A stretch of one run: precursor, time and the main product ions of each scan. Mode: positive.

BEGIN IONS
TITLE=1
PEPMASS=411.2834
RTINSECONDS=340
222.1036 76
264.0978 91
282.9041 17
282.9442 22
305.2112 93
307.1435 61
311.1176 63
313.1354 80
324.1455 70
330.2424 100
331.2665 54
366.3580 98
382.9913 52
387.2905 78
389.1959 63
407.8115 52
408.1652 61
409.2835 72
END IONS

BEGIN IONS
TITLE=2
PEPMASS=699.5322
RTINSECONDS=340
133.0868 48
193.7807 64
199.1661 43
252.0417 39
265.1627 36
279.9034 47
302.3363 56
308.9910 50
318.1800 52
323.2363 37
327.2625 53
341.0982 39
359.0558 45
381.3381 41
396.1154 36
438.2710 50
491.2511 44
511.2654 43
511.3644 49
513.5309 43
568.1721 36
571.2829 48
581.8847 38
616.3480 36
627.2136 37
639.9044 50
650.0157 45
661.4185 39
679.4864 39
680.3995 53
683.4495 51
689.1678 45
696.5158 40
697.2774 66
697.3773 38
697.4246 100
END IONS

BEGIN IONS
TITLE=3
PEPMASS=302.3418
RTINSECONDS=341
189.0403 72
196.9538 69
215.0641 86
222.8692 43
229.0212 52
233.9800 66
247.0974 93
254.2925 71
266.2847 62
283.2587 72
284.2914 90
285.3116 98
286.2839 72
300.2328 100
END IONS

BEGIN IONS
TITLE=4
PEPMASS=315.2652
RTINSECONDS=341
136.0085 100
149.0583 57
181.0801 70
188.0676 56
192.9975 83
207.0344 52
258.9877 65
261.0314 91
263.2381 54
295.1895 72
297.6801 22
298.3155 72
313.2091 50
313.2337 74
313.3042 74
END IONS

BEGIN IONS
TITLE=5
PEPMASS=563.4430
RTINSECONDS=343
141.9898 46
171.1055 41
197.0253 52
213.1102 37
232.9185 32
235.1314 31
266.9697 37
314.1740 48
344.1357 42
347.2135 32
349.1553 45
351.1137 38
353.1037 37
353.2907 38
357.1909 30
362.8804 15
364.3564 24
373.2095 42
395.1486 29
397.2278 40
397.2952 25
400.7850 16
406.1284 46
421.1616 35
474.2008 29
481.1692 26
481.3377 54
521.2278 27
543.1354 42
545.3409 30
549.7354 29
559.8208 9
561.2812 25
561.3235 37
561.3571 100
END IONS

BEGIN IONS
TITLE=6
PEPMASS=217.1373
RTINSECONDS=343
104.0078 89
126.0255 64
182.8728 60
190.1330 74
197.0008 77
201.1614 51
207.1228 100
208.1377 87
215.2213 100
END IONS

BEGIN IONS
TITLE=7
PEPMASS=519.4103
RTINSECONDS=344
113.0619 88
125.0064 100
142.9488 76
184.0706 76
222.9749 64
233.1304 21
233.1729 67
242.9194 64
243.0744 55
274.9735 78
303.0129 31
316.9583 50
328.1898 76
328.3880 26
341.0446 50
344.9323 65
346.9122 57
372.0676 67
378.0596 100
401.2379 50
403.1853 78
411.1146 69
429.0872 71
429.1522 52
463.2920 52
466.2174 74
476.1772 48
487.2870 53
503.3300 64
507.4901 71
510.0033 65
517.2454 78
517.3095 65
END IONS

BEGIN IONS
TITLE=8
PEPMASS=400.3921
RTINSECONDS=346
97.1045 75
101.9475 77
146.0984 66
281.2449 34
282.2489 64
294.1927 100
309.0717 36
321.1935 26
329.1948 62
332.0022 47
337.1383 85
337.8868 57
344.1368 70
353.1946 72
361.2308 74
398.2089 79
END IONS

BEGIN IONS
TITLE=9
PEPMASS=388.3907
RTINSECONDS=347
111.0814 23
135.0852 43
167.0347 34
173.0801 27
182.0570 37
208.9953 38
210.1273 30
247.0354 21
247.1542 29
268.7001 34
269.2479 100
270.2465 41
281.3176 27
303.1849 25
312.1963 49
321.0544 32
321.1472 44
329.2093 32
331.0820 35
345.1748 23
348.9631 19
350.1796 42
352.2715 27
386.3414 31
END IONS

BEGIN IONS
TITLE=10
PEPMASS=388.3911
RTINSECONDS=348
127.8852 39
167.0344 60
177.8901 48
184.9461 36
188.9589 34
224.1250 18
231.0708 6
249.0091 48
251.1235 57
269.2487 100
291.9476 47
299.0034 52
313.2620 39
319.3450 40
328.2275 38
335.9324 43
341.1199 65
347.0807 21
373.2447 34
386.3233 32
END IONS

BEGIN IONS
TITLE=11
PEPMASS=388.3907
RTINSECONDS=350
98.9897 75
121.0683 83
147.0833 75
167.0316 22
172.9959 87
188.1690 52
221.0759 52
265.8952 78
269.1594 33
269.2570 43
271.2559 53
285.0630 93
292.1308 70
327.1646 72
329.2047 82
344.9446 60
362.7971 92
364.1856 63
365.7022 77
367.9506 100
371.2978 32
END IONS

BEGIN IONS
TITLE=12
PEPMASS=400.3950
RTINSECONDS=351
118.9409 30
142.9381 22
149.1341 34
177.1262 26
273.2617 20
281.2491 100
282.2512 13
282.2780 8
287.1090 34
291.1588 17
293.1756 29
293.2097 35
294.0893 28
312.3886 17
335.1882 17
339.3209 28
345.2586 22
351.8409 26
354.1250 35
361.1312 16
369.3983 18
379.1678 17
383.2970 43
384.2564 13
397.8622 20
398.3266 25
END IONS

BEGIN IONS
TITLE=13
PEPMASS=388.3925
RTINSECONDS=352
95.0932 52
121.0090 62
189.8784 39
205.0494 51
259.0001 52
269.2480 100
270.2501 46
271.7866 16
294.0242 47
323.9580 56
325.2737 71
332.2473 10
341.2254 37
345.1252 43
346.1609 52
346.2424 81
350.2004 29
352.8528 63
363.9154 32
364.6564 51
371.2895 48
386.2947 33
386.3377 37
END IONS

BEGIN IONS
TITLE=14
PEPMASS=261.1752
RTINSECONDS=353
150.0173 48
201.9754 36
219.0831 57
252.0885 86
259.0823 100
259.1314 50
259.1762 64
END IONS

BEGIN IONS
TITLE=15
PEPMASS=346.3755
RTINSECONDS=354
123.0508 50
247.0059 38
247.1560 23
273.8799 58
279.1605 71
289.1485 81
294.0649 92
295.3459 65
295.7529 37
306.1388 100
307.2747 62
311.3199 60
323.9113 71
324.1297 73
327.1997 67
329.3195 88
343.8877 23
344.0648 58
END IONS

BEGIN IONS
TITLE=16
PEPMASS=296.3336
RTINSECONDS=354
155.0820 20
160.1301 27
177.1551 33
208.8677 26
217.8654 31
220.1238 33
227.0348 34
230.0428 16
230.9883 30
236.9136 54
239.2377 27
243.8825 35
249.2217 23
257.2496 100
276.7389 32
279.2004 37
279.2237 29
END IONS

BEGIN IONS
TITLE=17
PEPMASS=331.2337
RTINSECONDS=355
91.0546 39
149.8881 51
162.8939 30
171.1138 34
186.0918 35
203.0456 26
207.1775 44
233.0948 43
235.2994 20
239.2408 33
259.0031 12
266.1510 31
289.1512 100
313.2750 57
329.2112 41
329.2545 29
END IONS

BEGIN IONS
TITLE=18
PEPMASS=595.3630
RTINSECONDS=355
121.1053 66
169.1104 87
195.0011 81
205.2346 90
227.1308 65
247.0435 66
279.1872 84
279.8492 53
289.1519 71
318.2000 58
319.0630 48
352.1951 66
384.2052 98
387.2376 66
397.2308 68
427.2913 56
445.2986 69
445.8992 86
462.0808 53
483.3069 69
492.1701 89
521.3395 86
525.1946 63
525.2812 47
525.3633 52
527.1846 47
552.9850 69
553.2143 74
564.3425 84
575.2807 53
575.3571 48
580.9258 58
584.4993 52
592.3860 87
593.3336 100
593.7816 66
END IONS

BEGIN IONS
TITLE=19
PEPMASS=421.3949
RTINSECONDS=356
177.1101 80
193.1274 65
222.9164 74
236.1487 100
279.8824 11
288.2695 9
319.2770 46
319.9593 69
326.9911 39
331.2397 81
335.9094 85
336.1172 74
338.2546 22
339.1848 31
339.2544 87
352.6770 94
353.0096 37
355.2225 93
363.1223 26
371.0018 61
379.3223 72
393.2356 54
400.2106 78
404.2050 43
410.2197 72
413.1870 35
416.2016 26
419.2810 85
END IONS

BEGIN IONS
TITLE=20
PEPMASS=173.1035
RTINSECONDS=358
89.9418 52
116.1088 59
126.9528 57
130.0096 100
133.0783 53
151.9906 46
154.1223 68
160.1152 43
161.0759 48
164.9167 49
END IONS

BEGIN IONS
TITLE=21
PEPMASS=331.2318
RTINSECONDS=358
144.0727 41
194.0772 51
239.1365 30
264.9581 37
271.9279 46
283.0239 12
289.1572 35
290.1573 100
293.9085 43
296.3319 39
311.2221 30
312.0827 39
312.1952 37
313.1843 68
314.1882 42
329.2369 29
END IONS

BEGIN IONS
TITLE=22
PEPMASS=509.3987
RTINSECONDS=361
300.2390 64
308.2349 64
337.1251 76
338.8329 73
355.1440 66
356.2059 61
357.1416 68
358.1576 61
368.1944 85
393.2675 66
395.2270 69
398.2310 58
401.3900 100
412.1162 58
426.1407 66
428.7529 71
436.2301 69
439.2420 90
443.1685 73
443.1978 66
449.7860 92
454.7877 71
464.9126 58
465.1314 63
466.6560 63
467.2408 97
467.8001 61
475.4006 64
476.7964 71
479.2390 61
480.2458 73
488.6806 85
506.2136 69
506.2763 92
507.2559 69
507.8624 88
END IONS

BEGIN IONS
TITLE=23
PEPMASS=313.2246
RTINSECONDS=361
141.0957 71
149.0538 67
169.1234 84
171.0150 88
198.0024 98
199.9699 26
201.8736 72
232.0633 100
268.3142 78
273.8900 29
275.0438 72
280.7788 10
296.1811 53
296.3009 90
297.2950 38
END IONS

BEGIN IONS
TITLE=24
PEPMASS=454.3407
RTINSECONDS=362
141.1217 91
152.1525 77
183.0779 94
190.0349 100
199.0931 49
219.1215 49
221.1467 74
225.1234 94
254.1463 68
295.1104 87
316.8990 74
329.0636 60
331.1748 66
337.2604 72
353.1783 66
355.0991 74
368.7368 60
369.1382 72
371.1747 64
373.7167 89
384.2368 64
388.0058 92
392.2148 74
394.1520 64
396.0464 66
407.2112 70
409.1287 77
411.2444 51
413.2603 66
443.2815 94
448.2051 77
450.3265 87
451.2601 53
451.7040 85
451.8182 70
452.3724 85
END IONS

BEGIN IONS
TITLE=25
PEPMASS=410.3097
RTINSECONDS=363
109.1019 69
144.0751 70
146.0641 55
163.1075 59
190.8696 64
205.1493 89
209.1326 69
240.9645 83
243.8548 100
249.0399 50
249.8538 61
255.1401 83
268.0797 61
269.1885 77
286.1455 58
287.1898 59
301.2121 66
303.1941 70
324.0263 56
340.8325 94
350.1969 61
351.1321 56
353.1259 61
355.0429 67
367.1491 69
369.3217 72
370.6574 66
385.1383 52
395.1718 56
399.2603 80
405.9435 53
408.3242 48
408.7988 84
END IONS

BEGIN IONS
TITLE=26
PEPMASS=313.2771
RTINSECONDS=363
97.9570 36
102.1260 65
131.0384 76
135.0246 8
150.0710 58
151.0770 62
186.9535 56
225.9661 48
239.0564 67
242.1180 36
251.2459 52
279.2374 83
296.2874 100
310.8185 41
311.2501 82
END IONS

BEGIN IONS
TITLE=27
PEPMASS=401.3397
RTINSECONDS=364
193.9137 65
211.0678 57
229.1322 43
258.9106 57
260.9347 36
296.2907 49
316.1945 67
322.1558 61
325.1555 16
329.2007 100
335.0897 20
351.8035 33
355.1440 55
358.1389 51
359.1411 43
381.3055 57
391.7105 36
396.3354 71
399.1410 51
399.2960 70
399.3636 70
END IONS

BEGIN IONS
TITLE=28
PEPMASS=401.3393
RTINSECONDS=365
123.1128 81
133.9907 88
176.1371 77
231.0793 50
235.1745 79
247.2032 88
258.9169 29
259.1264 75
273.0609 85
283.2559 96
284.2771 50
296.1366 92
296.2941 69
296.3181 73
298.0331 29
301.7648 100
327.1893 94
338.8993 98
340.9536 58
346.1758 42
348.9617 63
360.1561 56
370.7492 85
379.7025 40
380.6995 79
382.0673 67
384.3108 62
399.3556 48
END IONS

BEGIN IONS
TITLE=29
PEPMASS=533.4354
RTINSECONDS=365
134.9991 60
226.9721 89
234.8999 96
248.1238 68
250.0079 57
260.9893 70
263.0864 81
263.2346 64
266.1707 72
281.0956 66
297.0927 100
308.9620 60
310.8570 66
310.9973 72
313.2119 70
334.9148 57
353.2492 81
358.2367 60
396.3869 77
400.9397 96
423.7700 79
432.2663 57
458.3036 58
464.9555 85
471.3270 92
475.0580 53
476.2947 72
486.2030 55
493.1244 58
501.3101 89
513.3566 79
523.8370 74
530.2870 64
531.2955 55
531.3348 70
531.3689 64
END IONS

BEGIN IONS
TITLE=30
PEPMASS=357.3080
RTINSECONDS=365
105.0318 58
132.1774 52
163.0730 98
168.9423 80
183.1748 58
232.0148 67
258.2802 47
269.2487 78
273.0609 63
288.9187 33
290.9753 45
296.2907 83
298.0572 57
298.3320 42
315.0916 73
317.1718 45
321.3253 100
338.3459 73
339.3023 62
353.9489 83
355.2663 63
355.2797 83
355.4215 13
END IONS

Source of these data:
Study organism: Homo sapiens
MS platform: maXis
Preparation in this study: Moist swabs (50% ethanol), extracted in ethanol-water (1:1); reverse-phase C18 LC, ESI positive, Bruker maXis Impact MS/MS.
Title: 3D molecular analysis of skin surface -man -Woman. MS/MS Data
